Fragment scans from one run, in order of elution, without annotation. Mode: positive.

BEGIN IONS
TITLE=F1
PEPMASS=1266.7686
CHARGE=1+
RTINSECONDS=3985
389.0824 44
390.2239 106
413.2549 83
475.2352 39
504.4099 58
549.5203 52
588.5228 70
593.4123 40
594.7606 49
630.5138 105
645.8326 42
653.2504 55
664.9377 148
802.6118 99
829.8417 39
874.1565 69
879.7089 112
981.7054 82
1054.1903 88
1081.8119 198
1084.9335 164
1099.6331 59
1106.8772 70
1124.8398 53
1141.3131 38
1186.9844 191
1205.6178 101
1207.2565 191
1211.1597 196
1211.8571 999
1219.9177 71
1222.1013 103
1223.4791 62
1249.1429 144
1250.2849 331
1251.1823 46
END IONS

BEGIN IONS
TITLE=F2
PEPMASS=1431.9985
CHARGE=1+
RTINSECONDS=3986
376.1202 139
547.7397 188
714.5049 615
742.5334 438
786.3821 311
787.3398 207
788.2371 233
804.4578 259
812.8363 495
822.6490 999
829.6853 341
843.6437 232
850.5642 180
854.4380 156
857.8475 649
879.5297 175
913.0648 313
917.7435 222
962.8091 424
998.1333 147
1087.7285 245
1092.7368 346
1108.7678 192
1145.2150 229
1147.7307 244
1149.2269 219
1195.7322 219
1271.2039 425
1334.1619 423
1360.1400 465
1371.4264 182
1373.8723 718
1388.4248 445
1414.1981 628
1420.0294 282
1424.5892 441
END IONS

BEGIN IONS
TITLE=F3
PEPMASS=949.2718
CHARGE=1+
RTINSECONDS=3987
304.0049 181
433.2812 119
454.2929 163
462.2898 96
464.3846 166
492.5518 174
493.4341 114
502.7112 173
515.4580 125
546.6099 104
595.1789 108
608.3807 99
609.2007 100
621.6276 206
641.5715 104
643.7773 206
645.7369 119
663.1160 215
682.8149 151
687.2020 152
710.5197 197
785.3413 404
844.5754 190
846.7035 154
860.9878 135
874.2179 204
888.7180 256
889.9514 981
893.5740 95
907.8488 123
919.0493 211
921.0189 96
922.2753 172
930.7638 999
931.7273 87
932.6566 254
END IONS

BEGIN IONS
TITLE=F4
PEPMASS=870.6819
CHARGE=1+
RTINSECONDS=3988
183.9878 999
606.6661 32
811.5826 70
842.3672 65
853.0256 48
END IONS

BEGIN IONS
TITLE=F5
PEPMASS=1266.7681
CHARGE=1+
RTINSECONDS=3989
286.8584 143
312.3775 162
337.3259 69
390.0945 105
577.5621 145
628.4991 163
635.7134 184
650.5225 284
662.9686 73
706.8268 222
742.7904 210
823.7936 139
826.7655 140
871.6072 122
890.7706 154
895.4491 116
946.7350 128
994.9825 110
1040.7684 211
1103.7998 209
1128.9419 177
1131.5682 122
1134.6318 336
1154.6052 576
1177.9705 105
1181.5559 317
1210.8032 999
1222.6254 98
1224.6100 207
1225.2925 82
1228.4830 187
1231.3782 257
1232.1969 242
1248.1439 857
1249.1655 531
1249.8691 116
END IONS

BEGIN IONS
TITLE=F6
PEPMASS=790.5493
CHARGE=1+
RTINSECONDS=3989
184.0641 545
185.0987 76
579.4457 41
605.6666 999
648.8813 36
649.6494 115
731.6892 51
772.7845 68
END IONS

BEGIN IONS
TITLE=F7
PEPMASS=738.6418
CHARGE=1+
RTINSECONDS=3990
378.3549 36
437.4582 179
438.3452 457
439.3816 560
440.4493 264
441.4333 218
464.4008 112
465.4168 270
466.5079 397
467.4650 494
482.5457 37
492.5071 71
493.4717 140
494.6623 34
537.6639 47
547.6176 32
548.5206 95
549.5207 222
575.5709 117
576.5368 417
577.5616 999
614.6552 57
679.5967 55
696.4161 38
720.8000 111
721.6339 222
END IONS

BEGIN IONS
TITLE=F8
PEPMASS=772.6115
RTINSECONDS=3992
183.9926 999
504.4503 59
647.4874 35
668.3212 31
715.3939 46
726.7435 31
750.7520 36
END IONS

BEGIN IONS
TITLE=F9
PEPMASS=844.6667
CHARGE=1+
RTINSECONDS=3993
183.9630 999
354.9155 46
468.3752 35
496.4515 43
520.7598 31
580.4229 35
587.5513 35
588.5571 73
592.5673 43
633.3983 34
634.5967 36
648.9857 45
661.3724 84
699.6901 31
708.8431 36
785.5714 75
788.8860 37
795.7175 38
799.0330 31
END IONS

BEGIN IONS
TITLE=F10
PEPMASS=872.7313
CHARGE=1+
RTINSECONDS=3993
124.9980 24
154.1203 53
184.0705 632
185.0742 119
186.0748 40
236.1973 54
574.4750 46
590.4698 43
592.4835 29
608.4794 25
619.5192 20
730.5873 27
746.5818 31
790.6426 21
854.7111 63
872.7209 999
END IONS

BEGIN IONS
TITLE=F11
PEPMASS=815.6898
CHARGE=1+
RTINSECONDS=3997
184.0152 999
797.8071 314
END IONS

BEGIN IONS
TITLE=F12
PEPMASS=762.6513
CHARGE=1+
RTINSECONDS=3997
93.0687 32
95.0844 145
97.1000 37
107.0842 34
109.0998 127
121.0996 74
123.1152 67
127.1100 114
135.1149 72
137.1305 54
149.1303 43
155.1409 49
184.0706 999
185.0742 114
186.0749 48
237.2180 38
263.2331 92
265.2491 66
463.3716 374
465.3873 503
491.4026 186
573.4796 142
601.5104 276
END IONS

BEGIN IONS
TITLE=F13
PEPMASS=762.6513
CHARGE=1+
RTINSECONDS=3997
184.0270 999
185.1315 210
186.0700 143
411.2500 33
424.2201 31
432.1278 33
437.3768 41
463.3888 260
465.4906 200
491.4891 60
493.4632 61
496.2336 43
496.9507 50
506.4451 73
507.3326 36
510.4620 32
524.5267 58
537.1045 34
537.7200 50
546.5131 46
560.3766 37
565.3763 58
573.6147 127
601.5793 453
602.6993 32
632.4922 32
639.5024 66
647.5580 34
662.8932 47
702.4698 60
726.3907 100
727.7744 205
743.6957 52
744.5200 54
745.7821 413
END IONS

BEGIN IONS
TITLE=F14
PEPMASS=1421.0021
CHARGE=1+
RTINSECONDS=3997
811.3234 999
837.5333 325
841.6431 720
871.3975 538
896.8147 611
1167.2883 434
1168.5764 694
1246.0956 308
1317.6721 263
1360.5059 406
1402.1698 501
END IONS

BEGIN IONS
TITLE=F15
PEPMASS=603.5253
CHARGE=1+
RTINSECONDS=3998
91.0530 35
93.0686 223
95.0843 999
96.0875 37
97.0634 40
97.0999 502
99.0791 35
107.0841 207
109.0997 636
111.0789 55
111.1152 239
113.0946 44
121.0994 631
123.1151 257
125.1306 33
135.1148 599
137.1304 98
139.1096 37
149.1302 298
151.1458 101
153.1250 74
163.1457 130
165.1613 92
167.1403 41
177.1609 47
191.1766 35
247.2382 208
265.2487 408
603.5248 645
END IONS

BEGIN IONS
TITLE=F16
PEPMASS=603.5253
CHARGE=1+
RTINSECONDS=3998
135.0534 50
149.1118 54
151.1245 43
163.1467 45
165.2067 41
177.1413 33
247.2627 224
265.1837 999
266.2437 97
303.3172 43
321.2306 272
322.3166 60
323.2159 41
339.3240 37
529.5468 158
547.7336 74
585.5262 31
END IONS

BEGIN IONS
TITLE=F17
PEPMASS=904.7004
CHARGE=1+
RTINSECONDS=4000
184.0168 999
520.5551 34
592.5616 137
721.7565 35
763.7338 122
844.8220 45
845.7819 117
861.7155 154
886.7374 100
END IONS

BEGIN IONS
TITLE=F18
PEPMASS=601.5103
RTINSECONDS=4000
91.0532 10
93.0688 38
95.0844 187
97.0636 10
97.1000 64
99.0793 9
105.0685 12
107.0842 42
109.0998 126
111.0790 12
111.1154 35
113.0948 12
119.0840 16
121.0996 94
123.1153 89
133.0994 29
135.1150 86
137.1306 39
147.1148 23
149.1304 58
151.1460 27
153.1254 16
161.1304 29
163.1459 39
165.1616 16
175.1457 28
177.1614 14
189.1614 10
191.1772 7
193.1564 7
245.2231 28
247.2386 43
263.2333 96
265.2490 127
319.2585 10
601.5107 999
END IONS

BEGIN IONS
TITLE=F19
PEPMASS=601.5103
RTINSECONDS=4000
135.1357 103
137.1151 37
147.1185 52
149.0668 79
153.1120 51
163.1295 160
175.1771 175
177.2054 53
179.2096 40
187.2317 37
189.1809 39
201.2037 41
213.1819 47
215.1645 38
219.1698 82
235.1275 45
237.2827 57
245.2800 232
249.1005 87
263.2233 519
265.1957 772
319.2230 999
320.2097 48
321.3336 254
335.3336 84
337.2869 76
339.3073 148
447.3784 36
489.5217 46
509.5039 138
510.5692 59
527.5911 501
528.6599 40
545.5391 422
565.5872 40
583.5649 59
END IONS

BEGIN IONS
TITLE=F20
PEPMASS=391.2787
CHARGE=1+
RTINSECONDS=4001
161.0576 103
164.1244 90
177.0731 108
179.1980 75
208.9303 110
215.1555 141
247.1679 122
297.0141 101
299.2213 231
307.1038 193
317.2468 99
332.2908 378
357.1577 142
363.1240 192
373.3217 999
384.1183 341
END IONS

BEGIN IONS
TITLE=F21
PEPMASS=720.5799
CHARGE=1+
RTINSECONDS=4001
184.0168 999
594.5110 31
702.7349 49
END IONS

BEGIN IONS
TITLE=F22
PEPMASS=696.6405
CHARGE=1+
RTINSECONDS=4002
106.8716 58
108.8658 39
133.0841 62
133.1203 40
177.9902 55
194.1396 45
294.3104 241
311.2896 817
312.3221 359
313.2692 104
353.9741 49
372.7457 54
384.3755 80
423.3825 107
488.5154 47
547.4209 56
660.6481 105
664.4249 43
678.6652 999
696.6374 108
END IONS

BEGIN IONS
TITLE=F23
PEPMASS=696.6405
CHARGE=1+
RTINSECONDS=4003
311.2957 221
313.2631 247
395.4182 59
423.3955 265
638.4005 30
661.6655 438
678.7359 999
679.6302 631
END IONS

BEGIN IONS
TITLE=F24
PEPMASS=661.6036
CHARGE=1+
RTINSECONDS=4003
93.0686 17
95.0843 386
97.1000 240
99.0792 12
107.0839 21
109.0997 291
111.1153 122
121.0996 59
123.1152 179
125.1308 36
135.1149 52
137.1305 80
141.1254 16
149.1302 35
151.1460 36
163.1456 16
165.1613 24
179.1768 14
221.2232 16
239.2333 97
321.3105 33
331.3312 58
349.3416 183
661.6035 999
END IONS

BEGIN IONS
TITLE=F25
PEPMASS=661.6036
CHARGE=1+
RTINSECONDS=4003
151.0881 30
239.2036 181
265.2472 75
267.3020 33
321.2841 182
331.3821 186
349.3487 999
377.4085 118
387.4445 47
405.3839 468
587.6263 102
605.6249 37
643.6494 70
END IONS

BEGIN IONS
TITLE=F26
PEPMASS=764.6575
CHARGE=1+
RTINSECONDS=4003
93.0686 64
95.0842 235
96.0876 72
97.1000 72
107.0841 59
109.0997 247
110.1029 89
121.0994 132
122.1027 64
123.1152 110
127.1099 241
128.1133 100
135.1147 136
136.1183 52
137.1302 56
149.1302 70
161.1300 50
184.0704 999
185.0740 225
186.0746 135
263.2333 89
264.2363 111
265.2500 107
266.2512 100
463.3706 229
464.3744 623
465.3802 747
466.3904 658
467.3927 656
492.4048 118
493.4079 133
574.4810 66
575.4857 165
601.5128 59
602.5133 290
603.5161 747
END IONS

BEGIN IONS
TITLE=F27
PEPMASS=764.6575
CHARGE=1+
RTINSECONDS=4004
342.4233 119
345.4047 177
383.1538 131
445.2136 127
469.1342 69
480.1386 161
512.3107 97
513.4357 150
542.6873 57
565.6935 165
609.7363 247
619.8035 696
638.9056 89
640.6830 229
641.5811 999
666.7982 178
667.6447 189
675.6609 42
680.5717 177
708.6978 60
719.7401 168
734.1920 128
746.6095 367
747.5212 110
748.4019 267
756.2101 156
END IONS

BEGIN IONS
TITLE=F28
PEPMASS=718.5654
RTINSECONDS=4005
184.0238 999
478.4873 31
577.6495 197
700.0706 31
700.8142 214
END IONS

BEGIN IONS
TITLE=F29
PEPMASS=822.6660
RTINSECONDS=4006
183.9901 999
294.2739 38
315.2077 45
316.8730 34
386.7131 34
419.1263 31
509.2242 85
566.5804 120
568.7928 134
626.2712 31
640.2986 57
642.5126 87
724.5865 117
733.9978 63
763.0159 132
763.7272 805
765.4432 75
778.4524 117
779.7000 41
782.5927 49
783.6351 52
793.2316 66
809.0542 79
END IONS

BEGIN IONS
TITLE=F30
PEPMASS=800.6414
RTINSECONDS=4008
184.0571 999
508.4535 69
532.3264 44
585.4749 41
741.8099 102
757.7344 53
782.3064 61
783.3590 51
END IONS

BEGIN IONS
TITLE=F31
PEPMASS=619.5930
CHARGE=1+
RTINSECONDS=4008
95.0843 313
97.0999 999
109.0997 201
111.1153 382
121.0995 60
123.1152 88
125.1305 58
135.1146 52
137.1305 35
316.8934 43
END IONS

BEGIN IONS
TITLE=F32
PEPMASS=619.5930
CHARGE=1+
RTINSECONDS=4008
135.0607 54
137.0707 34
149.1191 50
163.1844 46
165.0719 53
177.1948 45
191.2048 52
205.2280 75
219.1500 56
233.1979 88
247.1990 51
261.2681 45
263.2763 38
281.2794 113
297.3594 63
307.2437 46
345.3661 573
363.3285 999
373.4420 47
377.3694 38
379.4085 76
391.4586 144
601.5359 33
END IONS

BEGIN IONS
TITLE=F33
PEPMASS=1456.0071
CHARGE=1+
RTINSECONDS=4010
322.1991 105
575.7519 206
576.6237 295
578.5471 40
579.5692 198
601.6998 75
605.6558 237
826.3230 103
832.5494 44
849.3547 62
850.5310 408
851.4976 999
852.4532 378
853.5754 450
862.5059 83
875.6904 218
877.5490 323
878.7568 307
879.6288 316
880.6112 193
987.7074 349
994.1401 69
1008.6068 78
1034.4933 94
1261.5173 40
1286.3416 56
1298.2091 41
1323.3655 183
1340.0781 171
1354.5887 51
1405.5297 57
1429.5060 87
1437.5940 87
1445.5891 56
1448.3754 185
END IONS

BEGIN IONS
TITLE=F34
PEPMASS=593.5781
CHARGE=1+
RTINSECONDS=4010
95.0843 999
97.0998 733
99.1155 217
105.0402 56
109.0995 659
111.1151 279
113.1309 150
117.9668 60
123.1151 445
125.1295 112
127.1455 92
137.1306 235
151.1461 83
165.1610 87
239.2330 359
257.2430 197
297.2740 397
309.3207 105
310.3053 618
323.0990 68
327.3312 155
353.3326 127
369.9035 73
398.9934 75
432.9463 79
525.9227 61
572.9394 64
587.4357 60
593.5766 691
END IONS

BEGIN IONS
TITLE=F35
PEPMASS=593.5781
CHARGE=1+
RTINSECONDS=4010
123.0944 43
127.1312 196
139.1323 40
141.0761 371
151.1876 53
155.1066 252
164.9774 59
169.1235 326
179.1556 57
183.1244 273
193.1690 51
197.2389 273
211.2445 297
225.2135 360
239.2543 302
257.2737 55
263.3076 236
281.2000 899
291.3289 165
295.1861 54
297.3205 367
308.7017 100
319.3001 703
325.3819 44
327.3118 223
337.3348 999
353.3884 126
383.2763 68
399.0374 69
533.2830 82
534.9611 58
551.5959 83
574.5212 49
575.5023 388
576.4092 86
584.5251 187
END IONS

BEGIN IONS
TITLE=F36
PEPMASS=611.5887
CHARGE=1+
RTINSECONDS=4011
214.9657 276
230.8167 281
293.0445 326
407.4037 467
451.1109 159
494.3658 766
514.2213 310
531.5698 680
542.6280 987
548.2960 413
552.5430 385
555.1708 495
593.6477 999
594.3555 645
END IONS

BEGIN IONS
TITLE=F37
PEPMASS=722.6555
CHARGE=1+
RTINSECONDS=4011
184.0705 999
185.0740 251
186.0746 115
310.3056 30
339.2869 36
704.6761 38
END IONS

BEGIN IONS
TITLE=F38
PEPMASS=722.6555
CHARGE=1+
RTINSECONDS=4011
184.0294 112
185.0233 31
339.2322 325
341.3238 43
421.4485 37
423.3488 338
449.5167 40
451.4767 54
687.6283 999
705.0118 167
705.6735 586
706.5137 38
END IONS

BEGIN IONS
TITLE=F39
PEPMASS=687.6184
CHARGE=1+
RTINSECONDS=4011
93.0686 194
95.0843 999
97.0635 39
97.0999 559
99.0792 32
107.0841 157
109.0997 615
111.0790 37
111.1153 243
121.0994 400
123.1151 285
125.1305 38
135.1148 367
137.1305 114
139.1099 35
149.1302 167
151.1458 58
163.1456 67
165.1614 46
177.1613 33
247.2382 53
265.2488 73
331.3320 35
349.3409 62
687.6147 157
END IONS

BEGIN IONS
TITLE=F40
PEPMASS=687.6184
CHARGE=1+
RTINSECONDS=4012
247.2635 93
265.2260 359
293.2632 40
321.3011 121
323.3813 32
331.3138 145
347.4011 81
349.3257 999
357.3687 43
375.3572 137
377.3385 63
387.3581 53
391.3514 37
403.3533 89
405.3658 516
423.4667 97
431.3919 182
595.7236 67
613.6445 345
631.6534 100
668.7574 46
669.7156 159
END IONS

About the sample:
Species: Homo sapiens
Mass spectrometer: LTQ Orbitrap Velos
Strain: Calu-3
Treatment: mock infection
Time: 12 h
Extract: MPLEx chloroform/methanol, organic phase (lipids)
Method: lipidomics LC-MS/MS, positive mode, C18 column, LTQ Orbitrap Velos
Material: cultured lung cells, lipid extract
Title: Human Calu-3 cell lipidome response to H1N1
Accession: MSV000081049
